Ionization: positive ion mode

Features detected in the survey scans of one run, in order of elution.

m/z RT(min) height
102.012 15.58 6.1e0
100.013 15.59 4.9e1
101.011 15.59 2.9e1
661.633 15.59 2.3e1
617.599 15.59 2.1e1
504.456 15.59 1.6e1
596.613 15.60 4.7e1
574.537 15.60 3.4e1
619.605 15.60 3.0e1
617.586 15.60 2.7e1
663.665 15.60 2.4e1
521.491 15.60 1.8e1
700.687 15.60 1.7e1
137.970 15.60 1.1e1
506.476 15.61 2.6e1
547.507 15.61 2.3e1
679.710 15.61 1.1e1
662.655 15.62 3.5e1
553.560 15.62 3.4e1
644.607 15.62 3.1e1
284.913 15.62 2.6e1
584.602 15.62 2.1e1
685.644 15.62 1.1e1
497.495 15.62 1.1e1
244.892 15.63 1.2e1
690.694 15.64 2.4e1
656.611 15.64 2.2e1
549.519 15.64 2.0e1
573.522 15.64 1.6e1
526.535 15.64 4.4e1
145.956 15.64 4.0e1
678.676 15.64 3.1e1
482.476 15.64 2.3e1
615.572 15.64 1.5e1
101.965 15.64 1.3e1
660.646 15.65 3.7e1
551.546 15.65 3.7e1
539.540 15.65 2.7e1
702.686 15.65 2.7e1
628.582 15.65 2.5e1
597.607 15.65 2.3e1
684.621 15.65 1.8e1
500.517 15.65 1.6e1
171.151 15.65 1.1e1
579.570 15.66 4.3e1
591.571 15.66 3.1e1
569.593 15.66 2.3e1
217.111 15.66 1.1e1
102.094 15.66 1.0e1
630.607 15.67 3.8e1
664.675 15.67 3.4e1
115.965 15.67 3.0e1
541.558 15.67 1.7e1
715.203 15.67 1.7e1
449.255 15.67 1.2e1
156.989 15.67 7.1e0
622.632 15.68 4.7e1
579.562 15.68 3.6e1
600.553 15.68 3.0e1
537.525 15.68 2.9e1
472.488 15.68 1.1e1
582.601 15.69 4.4e1
522.500 15.69 3.9e1
186.980 15.69 3.0e1
598.643 15.69 2.1e1
385.356 15.69 1.9e1
112.094 15.69 1.4e1
102.512 15.69 9.4e0
588.545 15.69 3.9e1
520.497 15.69 3.1e1
165.994 15.69 2.0e1
467.283 15.69 1.6e1
286.913 15.69 1.3e1
224.996 15.69 9.5e0
577.558 15.70 3.5e1
662.663 15.70 3.3e1
146.987 15.70 2.8e1
703.680 15.70 1.3e1
313.913 15.70 1.0e1
658.640 15.71 3.5e1
547.514 15.71 1.8e1
927.252 15.71 1.6e1
413.284 15.71 1.4e1
568.575 15.72 4.9e1
560.521 15.72 3.8e1
508.492 15.72 3.3e1
621.617 15.72 3.3e1
603.559 15.72 2.7e1
704.697 15.72 2.4e1
535.523 15.72 1.9e1
314.281 15.72 1.1e1
540.552 15.73 4.8e1
638.644 15.73 4.5e1
532.491 15.73 2.3e1
764.436 15.73 2.1e1
698.656 15.73 1.8e1
101.968 15.73 1.4e1
273.265 15.73 1.1e1
137.966 15.73 9.0e0
498.502 15.74 2.2e1
482.470 15.74 2.1e1
715.684 15.74 1.3e1
244.892 15.74 1.2e1
478.440 15.74 1.1e1
703.710 15.74 1.0e1
634.618 15.75 5.0e1
506.480 15.75 2.5e1
629.581 15.75 2.3e1
102.130 15.75 2.0e1
497.488 15.75 1.6e1
114.016 15.75 1.2e1
501.389 15.75 8.1e0
563.543 15.75 2.3e1
583.607 15.75 2.2e1
453.798 15.75 1.6e1
518.478 15.75 1.5e1
157.087 15.75 1.4e1
286.907 15.75 1.3e1
534.501 15.76 4.4e1
614.559 15.76 3.7e1
676.678 15.76 3.2e1
609.620 15.76 3.0e1
549.515 15.76 2.9e1
480.458 15.76 2.0e1
927.241 15.76 1.6e1
185.985 15.76 8.1e0
662.654 15.77 4.6e1
593.586 15.77 3.8e1
520.485 15.77 3.1e1
561.510 15.77 2.1e1
526.536 15.78 4.5e1
619.607 15.78 2.9e1
572.519 15.78 2.7e1
112.090 15.78 1.5e1
286.919 15.78 1.1e1
591.561 15.79 3.8e1
384.349 15.79 2.3e1
680.707 15.79 2.2e1
497.501 15.79 2.1e1
732.727 15.79 1.9e1
714.717 15.79 1.1e1
498.501 15.80 2.5e1
672.631 15.80 2.4e1
546.509 15.80 3.3e1
149.028 15.80 1.5e1
551.544 15.81 4.1e1
621.609 15.81 3.2e1
569.581 15.81 2.9e1
518.466 15.81 1.6e1
607.599 15.82 4.5e1
652.681 15.82 3.9e1
617.582 15.82 2.9e1
528.548 15.82 2.3e1
505.462 15.82 1.1e1
677.649 15.83 2.4e1
138.979 15.83 2.0e1
715.217 15.83 2.0e1
105.958 15.83 1.5e1
519.466 15.83 1.3e1
841.547 15.83 9.1e0
524.512 15.84 4.2e1
581.586 15.84 3.4e1
406.341 15.84 2.7e1
700.668 15.84 2.3e1
691.696 15.84 1.8e1
391.290 15.84 1.2e1
660.651 15.85 3.6e1
565.551 15.85 3.5e1
496.485 15.85 3.1e1
647.635 15.85 2.7e1
101.012 15.85 2.4e1
182.193 15.85 2.3e1
479.433 15.85 1.2e1
140.998 15.86 4.6e1
182.963 15.86 3.8e1
621.623 15.86 3.4e1
688.683 15.86 2.5e1
516.450 15.86 1.7e1
695.675 15.86 1.3e1
540.543 15.86 5.0e1
565.560 15.86 4.4e1
584.582 15.86 3.8e1
643.600 15.86 2.2e1
615.553 15.86 2.1e1
547.504 15.86 2.1e1
523.499 15.86 1.8e1
696.668 15.86 1.4e1
114.022 15.87 1.2e1
110.022 15.87 1.1e1
690.677 15.88 3.0e1
512.516 15.88 3.0e1
694.711 15.88 2.2e1
927.258 15.88 1.7e1
124.088 15.88 1.3e1
726.660 15.88 1.3e1
243.886 15.89 4.8e1
540.555 15.89 4.7e1
660.639 15.89 4.1e1
605.581 15.89 3.8e1
574.536 15.89 3.6e1
560.525 15.89 3.5e1
702.692 15.89 2.6e1
273.175 15.89 2.0e1
570.598 15.89 1.9e1
616.585 15.90 4.6e1
600.550 15.90 3.6e1
635.635 15.90 3.0e1
513.527 15.90 1.7e1
101.967 15.90 9.1e0
658.637 15.91 3.2e1
692.707 15.91 3.1e1
453.790 15.91 8.5e0
524.522 15.91 5.0e1
686.661 15.91 3.0e1
589.546 15.91 2.9e1
619.457 15.91 6.1e0
602.567 15.92 4.9e1
567.564 15.92 4.3e1
141.985 15.92 3.6e1
629.586 15.92 2.3e1
693.681 15.92 2.0e1
157.090 15.92 8.1e0
630.598 15.93 4.8e1
662.654 15.93 4.6e1
674.652 15.93 3.7e1
649.636 15.93 3.0e1
676.680 15.94 4.1e1
638.656 15.94 3.9e1
678.687 15.94 3.0e1
498.507 15.94 2.6e1
727.683 15.94 1.0e1
569.578 15.95 3.2e1
694.709 15.95 2.6e1
631.592 15.95 2.5e1
102.129 15.95 2.3e1
665.672 15.95 2.2e1
710.644 15.95 1.6e1
534.493 15.96 3.8e1
115.968 15.96 1.7e1
530.465 15.96 1.7e1
510.505 15.97 3.4e1
639.659 15.97 2.9e1
623.644 15.97 2.9e1
637.642 15.97 2.5e1
601.539 15.97 2.3e1
541.566 15.97 2.2e1
459.366 15.97 8.1e0
644.613 15.97 3.9e1
575.551 15.97 3.4e1
452.415 15.97 1.3e1
241.892 15.97 9.1e0
507.274 15.99 3.1e1
101.012 15.99 1.7e1
468.470 15.99 1.3e1
928.274 15.99 1.1e1
607.587 16.00 4.6e1
510.513 16.00 3.4e1
113.020 16.00 2.7e1
549.512 16.00 2.3e1
596.615 16.01 4.8e1
186.982 16.01 2.4e1
470.467 16.01 1.3e1
548.518 16.02 4.5e1
633.626 16.02 3.5e1
512.535 16.02 3.0e1
680.707 16.02 2.8e1
720.749 16.02 1.4e1
614.568 16.02 4.3e1
619.590 16.02 3.7e1
551.535 16.02 3.6e1
631.608 16.02 2.7e1
494.470 16.02 2.2e1
223.993 16.02 2.1e1
142.995 16.02 1.8e1
384.359 16.02 1.4e1
472.491 16.02 1.1e1
526.536 16.03 4.1e1
560.522 16.03 3.7e1
528.564 16.03 2.3e1
186.987 16.03 2.3e1
581.580 16.04 4.1e1
638.656 16.04 3.9e1
182.967 16.04 3.6e1
574.541 16.04 3.6e1
579.566 16.04 3.5e1
567.582 16.04 3.3e1
575.537 16.04 3.2e1
583.612 16.04 2.2e1
101.008 16.04 1.2e1
616.581 16.05 4.6e1
660.643 16.05 3.7e1
653.559 16.05 1.8e1
339.349 16.05 1.4e1
149.025 16.05 1.3e1
710.631 16.05 1.2e1
105.959 16.05 1.0e1
141.000 16.06 3.1e1
671.630 16.06 2.8e1
480.452 16.06 1.5e1
141.987 16.07 3.9e1
656.619 16.07 2.6e1
532.496 16.07 2.1e1
624.632 16.08 4.3e1
676.682 16.08 3.7e1
537.521 16.08 2.8e1
702.686 16.08 2.6e1
511.511 16.08 1.9e1
284.914 16.08 1.7e1
536.522 16.08 4.8e1
646.624 16.08 4.7e1
243.888 16.08 3.7e1
647.618 16.08 2.8e1
497.486 16.08 1.4e1
593.579 16.09 4.4e1
664.672 16.09 3.7e1
534.502 16.09 3.4e1
633.609 16.09 3.0e1
406.337 16.09 2.9e1
559.492 16.09 1.6e1
142.989 16.09 1.6e1
927.269 16.09 1.4e1
456.468 16.09 1.0e1
524.525 16.10 4.2e1
528.542 16.10 1.7e1
681.683 16.10 1.7e1
732.727 16.10 1.5e1
286.907 16.10 8.1e0
678.681 16.11 4.3e1
595.609 16.11 3.8e1
658.620 16.11 3.8e1
518.462 16.11 1.8e1
500.512 16.11 1.7e1
687.671 16.11 1.7e1
507.467 16.11 1.6e1
503.428 16.11 9.1e0
610.622 16.12 4.7e1
672.649 16.12 3.0e1
136.027 16.12 2.9e1
728.689 16.12 1.5e1
708.750 16.12 1.4e1
124.088 16.12 9.3e0
758.726 16.12 9.1e0
548.525 16.13 3.9e1
642.606 16.13 3.2e1
185.116 16.13 8.1e0
526.528 16.13 4.2e1
575.522 16.13 3.3e1
704.687 16.13 2.6e1
313.280 16.13 2.1e1
613.546 16.13 1.6e1
716.200 16.13 1.1e1
614.556 16.14 4.3e1
567.560 16.14 3.8e1
644.636 16.14 3.4e1
661.626 16.14 2.4e1
507.270 16.14 2.4e1
545.487 16.14 1.8e1
273.166 16.14 1.7e1
717.710 16.14 1.5e1
561.517 16.15 2.7e1
112.516 16.15 2.3e1
273.173 16.15 2.1e1
170.103 16.15 1.7e1
641.592 16.15 1.5e1
742.729 16.15 1.3e1
228.200 16.15 1.1e1
504.456 16.15 1.1e1
588.552 16.16 5.0e1
560.514 16.16 4.1e1
406.338 16.16 2.3e1
103.960 16.16 2.2e1
511.507 16.16 2.0e1
509.493 16.16 1.7e1
143.961 16.17 4.8e1
554.560 16.17 4.7e1
522.506 16.17 3.9e1
496.494 16.17 2.9e1
647.640 16.17 2.7e1
319.307 16.17 2.4e1
535.495 16.17 2.3e1
100.958 16.17 8.1e0
616.577 16.18 4.5e1
676.665 16.18 4.3e1
607.606 16.18 3.7e1
470.467 16.18 1.6e1
105.956 16.18 1.3e1
140.995 16.18 3.3e1
520.492 16.18 3.1e1
637.649 16.18 2.9e1
136.022 16.18 2.4e1
513.517 16.18 1.0e1
443.341 16.18 8.1e0
621.617 16.19 3.8e1
551.536 16.19 3.0e1
666.664 16.19 2.7e1
598.534 16.19 2.5e1
684.629 16.19 2.1e1
115.969 16.19 1.0e1
652.662 16.20 3.5e1
642.583 16.20 3.4e1
